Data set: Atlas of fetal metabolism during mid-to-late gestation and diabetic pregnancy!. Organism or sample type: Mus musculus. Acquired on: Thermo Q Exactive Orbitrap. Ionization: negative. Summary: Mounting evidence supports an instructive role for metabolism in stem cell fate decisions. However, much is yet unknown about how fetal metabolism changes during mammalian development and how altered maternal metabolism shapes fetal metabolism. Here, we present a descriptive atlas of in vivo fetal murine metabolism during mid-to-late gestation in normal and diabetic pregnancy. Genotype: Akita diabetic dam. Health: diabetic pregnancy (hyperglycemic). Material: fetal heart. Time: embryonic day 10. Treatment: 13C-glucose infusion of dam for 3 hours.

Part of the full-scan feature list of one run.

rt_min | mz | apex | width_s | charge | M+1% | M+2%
5.59 | 630.100 | 4.0e4 | 19 | - | - | -
5.59 | 254.572 | 3.7e4 | 19 | - | - | -
5.59 | 239.018 | 3.4e4 | 35 | - | - | -
5.59 | 191.047 | 3.2e4 | 28 | - | - | -
5.59 | 357.071 | 2.9e4 | 19 | - | - | -
5.59 | 133.017 | 2.7e4 | 154 | - | - | -
5.59 | 459.022 | 2.6e4 | 31 | - | - | -
5.59 | 129.999 | 2.6e4 | 211 | - | - | -
5.59 | 851.123 | 2.3e4 | 19 | - | - | -
5.59 | 589.020 | 2.2e4 | 28 | - | - | -
5.59 | 555.037 | 2.1e4 | 16 | - | - | -
5.59 | 363.107 | 2.0e4 | 28 | - | - | -
5.59 | 129.034 | 2.0e4 | 28 | - | - | -
5.59 | 621.214 | 1.9e4 | 31 | - | - | -
5.59 | 143.012 | 1.8e4 | 76 | - | - | -
5.59 | 184.926 | 1.7e4 | 66 | - | - | -
5.59 | 651.078 | 1.5e4 | 19 | - | - | -
5.65 | 199.064 | 1.5e5 | 25 | - | - | -
5.65 | 76.969 | 1.5e5 | 542 | - | - | -
5.65 | 199.114 | 1.4e5 | 19 | - | - | -
5.65 | 199.020 | 1.2e5 | 31 | - | - | -
5.65 | 182.897 | 9.5e4 | 41 | - | - | -
5.65 | 324.053 | 9.3e4 | 19 | - | - | -
5.65 | 128.071 | 7.9e4 | 31 | - | - | -
5.65 | 99.008 | 6.8e4 | 34 | - | - | -
5.65 | 422.144 | 3.2e4 | 38 | - | - | -
5.65 | 315.003 | 2.7e4 | 15 | - | - | -
5.65 | 94.969 | 2.6e4 | 47 | - | - | -
5.65 | 166.030 | 2.2e4 | 93 | - | - | -
5.65 | 854.179 | 2.2e4 | 25 | - | - | -
5.65 | 510.959 | 2.1e4 | 16 | - | - | -
5.65 | 105.935 | 2.0e4 | 54 | - | - | -
5.65 | 371.042 | 1.9e4 | 19 | - | - | -
5.65 | 413.047 | 1.8e4 | 12 | - | - | -
5.70 | 199.070 | 1.9e5 | 16 | - | - | -
5.70 | 576.164 | 1.8e5 | 22 | 1 | 26 | -
5.70 | 122.975 | 1.7e5 | 60 | - | - | -
5.70 | 150.041 | 1.1e5 | 31 | - | - | -
5.70 | 280.069 | 5.3e4 | 28 | - | - | -
5.70 | 353.041 | 4.9e4 | 16 | - | - | -
5.70 | 480.114 | 4.4e4 | 25 | - | - | -
5.70 | 190.991 | 3.8e4 | 25 | - | - | -
5.70 | 603.016 | 3.1e4 | 35 | - | - | -
5.70 | 121.015 | 2.5e4 | 22 | - | - | -
5.70 | 338.032 | 2.3e4 | 15 | - | - | -
5.70 | 77.013 | 2.1e4 | 128 | - | - | -
5.70 | 432.107 | 1.9e4 | 31 | - | - | -
5.75 | 433.123 | 3.0e5 | 22 | 1 | 19 | 9
5.75 | 380.989 | 2.0e5 | 28 | 1 | 11 | -
5.75 | 443.108 | 1.6e5 | 28 | 1 | 21 | -
5.75 | 182.992 | 1.2e5 | 40 | - | - | -
5.75 | 233.078 | 9.7e4 | 34 | - | - | -
5.75 | 261.013 | 7.9e4 | 41 | - | - | -
5.75 | 388.082 | 7.9e4 | 47 | - | - | -
5.75 | 420.128 | 7.0e4 | 40 | - | - | -
5.75 | 351.072 | 6.4e4 | 22 | - | - | -
5.75 | 379.993 | 5.8e4 | 34 | - | - | -
5.75 | 199.078 | 5.4e4 | 40 | - | - | -
5.75 | 182.974 | 4.4e4 | 224 | - | - | -
5.75 | 127.075 | 4.4e4 | 37 | - | - | -
5.75 | 379.101 | 4.1e4 | 12 | - | - | -
5.75 | 556.138 | 3.8e4 | 12 | - | - | -
5.75 | 324.993 | 3.6e4 | 25 | - | - | -
5.75 | 598.146 | 3.2e4 | 18 | - | - | -
5.75 | 346.034 | 3.2e4 | 19 | - | - | -
5.75 | 458.967 | 3.1e4 | 38 | - | - | -
5.75 | 267.051 | 3.1e4 | 25 | - | - | -
5.75 | 349.091 | 3.0e4 | 15 | - | - | -
5.75 | 116.084 | 2.8e4 | 22 | - | - | -
5.75 | 373.102 | 2.7e4 | 19 | - | - | -
5.75 | 514.099 | 2.5e4 | 38 | - | - | -
5.75 | 191.027 | 2.4e4 | 25 | - | - | -
5.75 | 125.096 | 2.4e4 | 25 | - | - | -
5.75 | 85.003 | 2.3e4 | 118 | - | - | -
5.75 | 269.249 | 2.1e4 | 58 | - | - | -
5.75 | 164.954 | 2.0e4 | 121 | - | - | -
5.75 | 111.008 | 1.8e4 | 41 | - | - | -
5.80 | 152.995 | 3.3e5 | 28 | - | - | -
5.80 | 450.980 | 1.7e5 | 25 | 1 | 18 | -
5.80 | 182.938 | 9.9e4 | 19 | - | - | -
5.80 | 293.998 | 8.6e4 | 31 | - | - | -
5.80 | 215.056 | 7.9e4 | 31 | - | - | -
5.80 | 208.028 | 5.8e4 | 28 | - | - | -
5.80 | 143.045 | 5.3e4 | 31 | - | - | -
5.80 | 371.975 | 5.2e4 | 25 | - | - | -
5.80 | 329.088 | 4.0e4 | 22 | - | - | -
5.80 | 279.099 | 2.7e4 | 25 | - | - | -
5.80 | 402.971 | 2.6e4 | 18 | - | - | -
5.80 | 326.984 | 2.5e4 | 41 | - | - | -
5.80 | 286.992 | 2.4e4 | 38 | - | - | -
5.80 | 245.067 | 2.3e4 | 31 | - | - | -
5.80 | 265.148 | 1.5e4 | 25 | - | - | -
5.80 | 155.071 | 1.5e4 | 12 | - | - | -
5.85 | 372.971 | 2.5e5 | 19 | 1 | 13 | -
5.85 | 137.986 | 1.5e5 | 31 | - | - | -
5.85 | 152.534 | 1.0e5 | 28 | - | - | -
5.85 | 189.076 | 9.3e4 | 50 | - | - | -
5.85 | 173.056 | 8.9e4 | 44 | - | - | -
5.85 | 93.044 | 7.9e4 | 28 | - | - | -
5.85 | 231.124 | 3.5e4 | 31 | - | - | -
5.85 | 114.050 | 3.0e4 | 22 | - | - | -
5.85 | 186.076 | 3.0e4 | 28 | - | - | -
5.85 | 364.985 | 2.9e4 | 22 | - | - | -
5.85 | 240.068 | 2.9e4 | 22 | - | - | -
5.85 | 390.982 | 2.6e4 | 34 | - | - | -
5.85 | 166.061 | 1.9e4 | 19 | - | - | -
5.85 | 193.108 | 1.6e4 | 22 | - | - | -
5.90 | 480.141 | 2.2e5 | 25 | 1 | 17 | -
5.90 | 239.567 | 2.1e5 | 28 | - | - | -
5.90 | 140.985 | 1.1e5 | 38 | - | - | -
5.90 | 151.025 | 1.1e5 | 28 | - | - | -
5.90 | 250.037 | 9.4e4 | 35 | - | - | -
5.90 | 155.011 | 7.8e4 | 22 | - | - | -
5.90 | 230.010 | 7.3e4 | 22 | - | - | -
5.90 | 398.101 | 6.9e4 | 22 | - | - | -
5.90 | 114.068 | 6.1e4 | 16 | - | - | -
5.90 | 356.093 | 6.1e4 | 28 | - | - | -
5.90 | 165.076 | 3.7e4 | 25 | - | - | -
5.90 | 312.103 | 2.9e4 | 22 | - | - | -
5.90 | 185.056 | 2.5e4 | 25 | - | - | -
5.90 | 296.074 | 2.5e4 | 19 | - | - | -
5.90 | 166.077 | 2.3e4 | 90 | - | - | -
5.90 | 166.957 | 2.3e4 | 49 | - | - | -
5.90 | 233.103 | 2.1e4 | 49 | - | - | -
5.90 | 185.045 | 2.1e4 | 89 | - | - | -
5.90 | 191.055 | 2.0e4 | 38 | - | - | -
5.90 | 220.083 | 1.8e4 | 12 | - | - | -
5.90 | 169.086 | 1.5e4 | 35 | - | - | -
5.90 | 108.028 | 1.2e4 | 19 | - | - | -
5.96 | 168.077 | 1.3e5 | 25 | - | - | -
5.96 | 206.046 | 1.1e5 | 35 | - | - | -
5.96 | 374.103 | 1.1e5 | 28 | 1 | 20 | -
5.96 | 784.151 | 7.1e4 | 25 | 1 | 35 | -
5.96 | 140.071 | 6.8e4 | 236 | - | - | -
5.96 | 152.001 | 5.7e4 | 25 | - | - | -
5.96 | 217.072 | 5.0e4 | 38 | - | - | -
5.96 | 192.087 | 5.0e4 | 25 | - | - | -
5.96 | 154.048 | 3.9e4 | 22 | - | - | -
5.96 | 391.572 | 3.2e4 | 25 | - | - | -
5.96 | 377.141 | 3.1e4 | 25 | - | - | -
5.96 | 134.972 | 3.0e4 | 29 | - | - | -
5.96 | 502.123 | 2.9e4 | 13 | - | - | -
5.96 | 194.940 | 2.5e4 | 46 | - | - | -
5.96 | 406.903 | 2.5e4 | 22 | - | - | -
5.96 | 171.041 | 2.4e4 | 46 | - | - | -
5.96 | 139.998 | 2.3e4 | 16 | - | - | -
5.96 | 215.047 | 2.2e4 | 43 | - | - | -
5.96 | 238.031 | 2.1e4 | 16 | - | - | -
5.96 | 188.024 | 2.0e4 | 16 | - | - | -
5.96 | 470.009 | 2.0e4 | 16 | - | - | -
5.96 | 290.030 | 1.9e4 | 13 | - | - | -
5.96 | 182.020 | 1.8e4 | 13 | - | - | -
5.96 | 115.052 | 1.8e4 | 19 | - | - | -
5.96 | 138.941 | 1.5e4 | 19 | - | - | -
5.96 | 121.064 | 1.3e4 | 29 | - | - | -
6.01 | 179.034 | 3.1e5 | 32 | 1 | 12 | -
6.01 | 119.034 | 1.8e5 | 32 | - | - | -
6.01 | 282.085 | 1.2e5 | 26 | 1 | 15 | -
6.01 | 187.108 | 7.7e4 | 25 | - | - | -
6.01 | 114.041 | 5.6e4 | 22 | - | - | -
6.01 | 298.061 | 4.7e4 | 39 | - | - | -
6.01 | 298.914 | 4.5e4 | 32 | - | - | -
6.01 | 175.072 | 4.3e4 | 25 | - | - | -
6.01 | 114.052 | 3.9e4 | 16 | - | - | -
6.01 | 193.050 | 3.8e4 | 32 | - | - | -
6.01 | 114.023 | 3.6e4 | 19 | - | - | -
6.01 | 114.071 | 3.6e4 | 16 | - | - | -
6.01 | 326.961 | 3.0e4 | 19 | - | - | -
6.01 | 249.062 | 2.7e4 | 22 | - | - | -
6.01 | 286.971 | 2.5e4 | 13 | - | - | -
6.01 | 208.934 | 2.4e4 | 16 | - | - | -
6.01 | 245.103 | 2.3e4 | 54 | - | - | -
6.01 | 172.046 | 2.3e4 | 22 | - | - | -
6.01 | 253.019 | 2.2e4 | 16 | - | - | -
6.01 | 258.183 | 2.2e4 | 29 | - | - | -
6.01 | 210.044 | 2.1e4 | 16 | - | - | -
6.01 | 251.101 | 2.1e4 | 13 | - | - | -
6.01 | 335.902 | 1.9e4 | 22 | - | - | -
6.01 | 352.065 | 1.7e4 | 13 | - | - | -
6.01 | 208.993 | 1.6e4 | 16 | - | - | -
6.01 | 202.072 | 1.6e4 | 19 | - | - | -
6.01 | 330.997 | 1.5e4 | 16 | - | - | -
6.01 | 255.035 | 1.4e4 | 13 | - | - | -
6.01 | 308.058 | 1.4e4 | 16 | - | - | -
6.07 | 151.060 | 2.2e5 | 26 | - | - | -
6.07 | 235.954 | 1.0e5 | 22 | - | - | -
6.07 | 143.034 | 9.2e4 | 55 | - | - | -
6.07 | 300.040 | 7.3e4 | 87 | - | - | -
6.07 | 152.021 | 7.3e4 | 26 | - | - | -
6.07 | 420.145 | 6.4e4 | 38 | - | - | -
6.07 | 288.022 | 5.1e4 | 22 | - | - | -
6.07 | 242.041 | 4.8e4 | 23 | - | - | -
6.07 | 139.006 | 4.3e4 | 32 | - | - | -
6.07 | 413.137 | 4.0e4 | 19 | - | - | -
6.07 | 214.072 | 3.9e4 | 29 | - | - | -
6.07 | 304.981 | 3.2e4 | 19 | - | - | -
6.07 | 411.090 | 3.1e4 | 33 | - | - | -
6.07 | 94.969 | 2.5e4 | 58 | - | - | -
6.07 | 342.043 | 2.4e4 | 13 | - | - | -
6.07 | 247.082 | 2.3e4 | 42 | - | - | -
